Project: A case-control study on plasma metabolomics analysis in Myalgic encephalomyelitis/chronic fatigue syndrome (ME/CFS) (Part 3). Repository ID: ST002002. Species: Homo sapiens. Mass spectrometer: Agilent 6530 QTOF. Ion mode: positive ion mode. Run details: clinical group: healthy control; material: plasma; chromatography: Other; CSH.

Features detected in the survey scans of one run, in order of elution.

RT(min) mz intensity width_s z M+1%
1.83 693.176 3.3e3 3 - -
1.83 635.222 2.6e3 4 - -
1.84 532.338 7.6e3 4 - -
1.84 139.121 4.4e3 14 - -
1.84 214.094 3.5e3 6 - -
1.84 1012.170 2.7e3 3 - -
1.85 146.980 3.0e3 4 - -
1.86 599.243 1.2e4 4 1 36
1.86 616.314 4.1e3 5 - -
1.86 308.208 2.7e3 6 - -
1.86 146.154 2.4e3 17 - -
1.87 402.357 1.2e4 3 1 28
1.88 304.302 5.4e3 5 - -
1.89 352.106 2.8e3 6 - -
1.89 140.074 2.5e3 3 - -
1.90 298.345 3.9e3 2 - -
1.90 551.923 3.1e3 5 - -
1.90 240.228 3.0e3 7 - -
1.91 214.090 3.2e3 8 - -
1.92 367.266 2.9e3 12 - -
1.92 197.175 2.5e3 6 - -
1.93 508.381 4.4e3 4 - -
1.93 125.094 7.2e3 13 - -
1.93 556.442 3.4e3 3 - -
1.94 300.284 5.6e3 7 - -
1.95 468.388 3.7e3 3 - -
1.95 348.308 3.3e3 12 - -
1.95 424.362 2.6e3 3 - -
1.96 272.262 3.3e3 5 - -
1.96 441.440 2.9e3 3 - -
1.97 336.323 1.1e4 3 - -
1.97 138.127 4.9e3 13 - -
1.97 398.372 3.9e3 3 - -
1.98 253.238 5.1e3 28 - -
1.98 350.305 9.3e3 15 - -
1.98 228.205 3.5e3 3 - -
1.98 246.238 3.2e3 10 - -
1.98 162.116 2.8e3 5 - -
1.98 239.148 2.6e3 3 - -
1.99 280.261 4.5e3 3 - -
